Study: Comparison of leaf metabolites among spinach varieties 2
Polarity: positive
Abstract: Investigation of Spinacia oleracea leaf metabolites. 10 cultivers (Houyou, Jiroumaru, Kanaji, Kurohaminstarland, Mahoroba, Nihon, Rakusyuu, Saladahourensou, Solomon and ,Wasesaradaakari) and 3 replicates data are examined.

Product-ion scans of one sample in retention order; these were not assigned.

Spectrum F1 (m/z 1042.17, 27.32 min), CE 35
(1018.20, 100%) (838.16, 16%) (461.20, 16%) (1015.06, 13%) (543.59, 8%)
(613.41, 7%) (599.16, 6%) (879.36, 5%) (689.21, 4%)

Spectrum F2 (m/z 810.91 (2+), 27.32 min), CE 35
(736.59, 100%) (680.11, 50%) (666.12, 20%) (1164.59, 14%) (787.95, 12%)
(737.42, 10%) (1165.61, 10%) (788.62, 9%) (723.07, 8%) (1065.54, 7%)
(793.13, 7%) (680.98, 7%) (722.41, 5%) (1221.59, 5%) (1222.65, 5%)
(801.81, 4%) (994.43, 4%) (727.59, 4%) (1066.53, 4%) (794.08, 3%)
(728.56, 3%) (456.34, 2%) (1166.66, 2%) (308.26, 2%)

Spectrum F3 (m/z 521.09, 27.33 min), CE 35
(345.11, 100%)

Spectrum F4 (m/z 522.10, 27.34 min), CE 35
(346.07, 100%) (345.07, 36%)

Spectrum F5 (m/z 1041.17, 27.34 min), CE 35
(449.56, 100%) (533.27, 79%) (879.15, 45%) (751.83, 45%) (613.46, 16%)

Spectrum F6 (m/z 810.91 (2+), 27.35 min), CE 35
(736.30, 100%) (737.08, 95%) (680.10, 85%) (1164.54, 27%) (788.13, 26%)
(722.68, 22%) (666.07, 17%) (1165.46, 15%) (793.29, 13%) (1221.57, 12%)
(1065.50, 10%) (727.88, 10%) (801.69, 8%) (680.97, 8%) (1222.60, 7%)
(1066.41, 6%) (994.47, 6%) (308.19, 5%) (995.46, 4%) (789.11, 4%)
(671.67, 4%) (439.24, 4%) (456.24, 3%) (794.21, 3%) (667.03, 3%)
(555.38, 2%) (1358.75, 2%) (538.35, 2%)

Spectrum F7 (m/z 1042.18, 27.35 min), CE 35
(701.44, 100%) (818.19, 68%) (672.35, 27%) (619.45, 25%)

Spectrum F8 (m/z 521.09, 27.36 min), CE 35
(345.09, 100%)

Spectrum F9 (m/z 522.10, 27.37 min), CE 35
(346.15, 100%) (345.13, 34%)

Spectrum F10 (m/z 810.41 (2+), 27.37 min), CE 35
(736.60, 100%) (680.07, 56%) (1164.53, 18%) (737.42, 13%) (787.87, 12%)
(666.05, 11%) (788.65, 11%) (1065.48, 10%) (1165.55, 9%) (1221.51, 7%)
(793.14, 7%) (722.45, 7%) (723.19, 6%) (1222.47, 5%) (727.72, 5%)
(794.11, 5%) (994.39, 4%) (680.89, 4%) (1066.50, 4%) (666.80, 3%)
(802.11, 2%) (671.42, 2%) (308.25, 2%) (456.31, 2%) (555.33, 2%)

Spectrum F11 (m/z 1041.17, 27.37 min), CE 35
(1004.41, 100%) (787.44, 58%) (545.49, 15%)

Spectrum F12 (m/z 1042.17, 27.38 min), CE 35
(682.06, 100%) (375.74, 97%) (846.42, 95%) (851.57, 95%) (862.80, 32%)
(359.27, 12%)

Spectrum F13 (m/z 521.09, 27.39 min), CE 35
(345.12, 100%)

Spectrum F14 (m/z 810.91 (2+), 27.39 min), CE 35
(736.57, 100%) (680.09, 55%) (1164.47, 21%) (666.08, 14%) (737.51, 11%)
(788.54, 11%) (1165.49, 10%) (1065.45, 9%) (722.61, 8%) (787.90, 8%)
(793.73, 8%) (1221.61, 6%) (680.99, 6%) (801.77, 5%) (1222.58, 5%)
(994.38, 4%) (1066.57, 4%) (439.22, 4%) (792.84, 3%) (728.00, 3%)
(794.88, 2%) (723.44, 2%) (538.40, 2%) (308.24, 2%) (727.34, 2%)

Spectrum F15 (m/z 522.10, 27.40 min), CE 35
(346.11, 100%) (345.09, 41%)

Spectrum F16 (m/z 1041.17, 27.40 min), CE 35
(1023.29, 100%) (1022.36, 81%) (352.62, 26%)

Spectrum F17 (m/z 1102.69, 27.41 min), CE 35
(665.34, 100%) (666.40, 94%) (1084.72, 52%) (647.27, 32%) (648.26, 26%)
(485.25, 24%) (1044.57, 22%) (486.27, 21%) (1083.51, 13%) (892.40, 12%)
(607.29, 11%) (893.45, 9%) (1043.48, 9%) (608.35, 8%) (339.22, 8%)
(971.47, 7%) (989.49, 6%) (536.24, 6%) (891.58, 6%) (746.08, 5%)
(514.39, 5%) (598.28, 4%) (620.02, 4%) (357.32, 4%) (633.52, 4%)
(970.53, 4%) (487.21, 4%) (875.57, 4%)

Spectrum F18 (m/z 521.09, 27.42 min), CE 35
(345.14, 100%)

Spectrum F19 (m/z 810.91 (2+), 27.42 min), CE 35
(736.41, 100%) (680.09, 77%) (737.02, 73%) (788.09, 31%) (1164.58, 29%)
(666.02, 24%) (722.62, 22%) (1165.61, 14%) (1065.55, 14%) (793.57, 14%)
(1221.60, 12%) (680.97, 10%) (1222.67, 6%) (792.83, 6%) (994.44, 6%)
(801.65, 6%) (727.80, 5%) (1066.58, 5%) (1166.72, 5%) (308.32, 4%)
(788.96, 4%) (723.55, 3%) (794.49, 3%) (456.18, 2%)

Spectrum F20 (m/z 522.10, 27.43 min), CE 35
(346.14, 100%) (345.18, 43%)

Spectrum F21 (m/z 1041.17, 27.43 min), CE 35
(718.43, 100%) (842.53, 75%) (619.26, 73%) (311.35, 49%) (424.37, 30%)
(543.09, 18%)

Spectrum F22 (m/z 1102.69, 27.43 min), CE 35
(665.29, 100%) (666.31, 71%) (1084.69, 41%) (648.32, 28%) (647.27, 28%)
(1044.55, 22%) (485.30, 21%) (486.24, 18%) (1083.52, 14%) (892.42, 12%)
(607.35, 10%) (339.21, 10%) (1043.41, 8%) (891.47, 8%) (834.32, 6%)
(608.36, 6%) (487.25, 6%) (504.37, 6%) (989.48, 6%) (893.40, 5%)
(971.61, 5%) (1074.60, 5%) (391.28, 5%) (633.36, 5%) (970.60, 4%)
(505.43, 4%) (988.37, 4%) (745.55, 4%)

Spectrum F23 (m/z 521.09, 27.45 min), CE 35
(345.14, 100%)

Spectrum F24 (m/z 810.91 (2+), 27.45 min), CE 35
(736.37, 100%) (737.03, 73%) (679.92, 52%) (680.56, 33%) (1164.52, 25%)
(788.10, 23%) (722.60, 21%) (666.06, 14%) (1165.56, 13%) (793.47, 13%)
(1221.61, 11%) (1065.48, 10%) (727.78, 8%) (1222.66, 6%) (801.61, 6%)
(1066.49, 5%) (308.30, 4%) (994.51, 4%) (1166.44, 4%) (792.72, 4%)
(788.96, 4%) (723.42, 3%) (439.12, 3%) (666.88, 3%) (1358.74, 2%)

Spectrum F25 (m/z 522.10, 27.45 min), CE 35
(346.08, 100%) (345.08, 38%)

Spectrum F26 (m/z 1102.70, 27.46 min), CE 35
(665.27, 100%) (666.37, 89%) (1084.64, 39%) (647.32, 32%) (648.33, 29%)
(1043.95, 24%) (486.27, 22%) (485.33, 22%) (1083.70, 16%) (1044.66, 16%)
(892.39, 13%) (607.31, 10%) (608.37, 8%) (893.50, 7%) (971.42, 7%)
(339.18, 6%) (874.61, 5%) (891.38, 4%) (746.41, 4%) (504.30, 4%)
(1074.55, 4%) (391.39, 4%) (833.97, 4%) (505.27, 4%) (835.30, 4%)
(514.26, 4%) (487.30, 3%) (357.43, 3%)

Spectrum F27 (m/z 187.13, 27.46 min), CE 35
(169.05, 100%)

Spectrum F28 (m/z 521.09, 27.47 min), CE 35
(345.13, 100%)

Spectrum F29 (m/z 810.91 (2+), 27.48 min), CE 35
(736.60, 100%) (680.12, 45%) (788.18, 21%) (1164.54, 16%) (722.61, 12%)
(737.55, 9%) (793.27, 9%) (666.16, 9%) (1165.60, 9%) (1065.51, 7%)
(681.01, 5%) (1221.57, 5%) (728.08, 4%) (801.65, 3%) (1222.57, 3%)
(1066.57, 3%) (994.46, 3%) (671.26, 3%) (1166.54, 2%) (421.36, 2%)
(1223.72, 2%)

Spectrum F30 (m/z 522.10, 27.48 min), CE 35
(346.12, 100%) (345.18, 49%)

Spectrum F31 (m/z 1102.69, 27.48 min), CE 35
(665.30, 100%) (666.39, 92%) (1084.70, 52%) (648.36, 32%) (486.29, 28%)
(647.26, 26%) (485.32, 24%) (1044.44, 24%) (1083.75, 16%) (892.46, 13%)
(607.30, 10%) (339.25, 9%) (608.28, 9%) (971.49, 9%) (989.44, 7%)
(893.53, 6%) (1043.40, 6%) (745.26, 5%) (487.31, 5%) (632.35, 5%)
(1074.42, 5%) (834.23, 5%) (391.31, 5%) (633.33, 4%) (835.43, 4%)
(357.16, 4%) (504.32, 4%) (891.39, 4%)

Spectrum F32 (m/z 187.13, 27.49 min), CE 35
(169.17, 100%)

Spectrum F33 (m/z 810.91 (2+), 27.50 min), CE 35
(680.15, 100%) (736.30, 95%) (736.98, 93%) (1164.52, 32%) (788.14, 26%)
(666.15, 24%) (722.62, 23%) (1065.51, 14%) (1165.54, 14%) (793.10, 13%)
(1221.57, 12%) (1066.53, 11%) (727.79, 9%) (994.44, 9%) (801.72, 7%)
(1222.55, 7%) (794.18, 6%) (456.36, 5%) (789.01, 4%) (723.53, 4%)
(308.30, 3%) (555.33, 3%) (538.24, 3%) (671.42, 3%) (1166.66, 3%)
(439.29, 3%) (995.41, 3%) (609.39, 2%)

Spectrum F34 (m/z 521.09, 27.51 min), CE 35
(345.11, 100%)

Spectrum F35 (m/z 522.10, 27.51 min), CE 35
(346.09, 100%) (345.09, 40%)

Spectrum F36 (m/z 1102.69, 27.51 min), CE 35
(665.27, 100%) (666.33, 42%) (647.33, 32%) (1084.71, 27%) (485.39, 26%)
(1083.59, 18%) (648.40, 15%) (486.32, 13%) (892.43, 12%) (1043.38, 12%)
(607.31, 11%) (1044.41, 10%) (339.22, 6%) (971.32, 6%) (608.47, 5%)
(891.38, 5%) (988.56, 5%) (357.19, 4%) (893.50, 4%) (504.35, 4%)
(970.32, 4%) (632.26, 4%) (372.17, 3%) (487.14, 3%) (598.33, 3%)
(989.64, 3%) (834.25, 3%) (745.39, 3%)

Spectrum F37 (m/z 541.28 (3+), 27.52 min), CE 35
(736.77, 100%) (491.51, 12%) (509.83, 11%) (737.49, 11%) (680.37, 4%)
(525.93, 4%) (497.97, 3%)

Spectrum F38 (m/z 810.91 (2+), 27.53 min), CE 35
(736.37, 100%) (680.10, 86%) (737.03, 79%) (1164.56, 28%) (722.66, 23%)
(788.18, 23%) (665.91, 18%) (1165.51, 18%) (1065.53, 12%) (727.96, 11%)
(1221.64, 11%) (793.72, 9%) (680.97, 8%) (666.56, 8%) (788.94, 6%)
(308.22, 6%) (793.06, 6%) (1066.61, 6%) (1222.67, 5%) (801.71, 5%)
(994.55, 5%) (456.26, 4%) (421.42, 4%) (780.55, 4%) (1166.46, 3%)
(688.59, 3%) (723.47, 3%) (671.09, 2%)

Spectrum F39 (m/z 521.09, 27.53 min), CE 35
(345.08, 100%)

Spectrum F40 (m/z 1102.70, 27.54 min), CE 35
(665.24, 100%) (666.25, 97%) (1084.49, 52%) (1044.34, 33%) (648.33, 29%)
(486.30, 24%) (647.37, 20%) (607.38, 15%) (485.25, 15%) (892.30, 13%)
(608.45, 11%) (487.38, 8%) (971.53, 7%) (893.36, 7%) (339.36, 7%)
(391.25, 6%) (633.39, 6%) (834.09, 5%) (874.46, 5%) (632.31, 5%)
(1074.61, 4%) (620.22, 4%) (514.18, 4%) (599.28, 4%) (989.58, 4%)
(876.30, 3%) (536.27, 3%) (747.20, 3%)

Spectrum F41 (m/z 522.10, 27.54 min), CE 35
(346.12, 100%) (345.12, 40%)

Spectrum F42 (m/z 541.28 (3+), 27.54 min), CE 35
(736.85, 100%) (491.48, 11%) (509.94, 7%) (525.94, 5%) (680.18, 4%)
(498.40, 3%) (582.96, 2%)

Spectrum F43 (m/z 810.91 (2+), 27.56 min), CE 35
(736.37, 100%) (680.08, 95%) (737.02, 82%) (788.07, 34%) (1164.58, 29%)
(722.59, 24%) (1165.53, 17%) (666.03, 16%) (1065.51, 14%) (793.30, 14%)
(681.03, 13%) (1221.65, 11%) (994.45, 9%) (1222.68, 7%) (727.79, 7%)
(1066.57, 6%) (538.28, 5%) (456.33, 4%) (308.29, 4%) (439.13, 4%)
(789.03, 3%) (1136.57, 3%) (802.01, 3%) (1166.60, 3%) (995.49, 3%)
(801.37, 3%) (756.38, 2%) (555.49, 2%)

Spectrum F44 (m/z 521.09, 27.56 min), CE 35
(345.10, 100%)

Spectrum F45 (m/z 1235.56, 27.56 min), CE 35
(1191.54, 100%)

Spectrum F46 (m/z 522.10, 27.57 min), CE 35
(346.07, 100%) (345.08, 36%)

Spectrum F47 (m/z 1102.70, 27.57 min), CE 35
(665.32, 100%) (666.38, 97%) (1084.64, 37%) (647.33, 31%) (648.34, 30%)
(1044.48, 26%) (486.30, 23%) (1084.01, 22%) (485.31, 21%) (892.49, 20%)
(971.50, 9%) (607.31, 9%) (893.37, 8%) (339.20, 7%) (1074.61, 7%)
(608.25, 6%) (504.31, 6%) (632.36, 6%) (487.42, 6%) (505.27, 5%)
(1043.44, 5%) (970.67, 5%) (372.22, 5%) (989.46, 4%) (891.37, 4%)
(391.48, 4%) (746.31, 4%) (988.62, 4%)

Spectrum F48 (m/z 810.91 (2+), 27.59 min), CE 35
(736.33, 100%) (680.09, 89%) (737.04, 79%) (1164.52, 26%) (787.83, 25%)
(722.64, 24%) (788.69, 24%) (666.11, 23%) (1165.56, 17%) (727.92, 12%)
(1221.62, 11%) (1065.52, 11%) (793.28, 8%) (994.49, 8%) (681.06, 7%)
(1222.69, 5%) (1066.54, 5%) (794.05, 5%) (801.54, 5%) (995.60, 5%)
(456.30, 4%) (538.22, 4%) (308.11, 4%) (671.42, 3%) (555.21, 3%)
(626.18, 3%) (666.91, 3%) (1359.67, 3%)

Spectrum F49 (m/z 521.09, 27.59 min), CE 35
(345.07, 100%)

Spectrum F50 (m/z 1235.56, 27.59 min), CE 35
(819.42, 100%) (1078.91, 32%)

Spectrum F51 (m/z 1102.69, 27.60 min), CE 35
(666.39, 100%) (665.28, 95%) (1084.70, 51%) (648.44, 25%) (486.34, 25%)
(647.33, 23%) (1044.56, 21%) (485.23, 20%) (971.43, 15%) (892.41, 13%)
(1083.68, 11%) (608.46, 10%) (893.32, 9%) (1043.63, 9%) (1074.49, 7%)
(339.20, 7%) (607.41, 7%) (989.47, 7%) (891.53, 6%) (745.48, 5%)
(372.25, 4%) (487.30, 4%) (746.28, 4%) (504.33, 4%) (834.30, 4%)
(598.38, 4%) (835.49, 3%) (970.31, 3%)
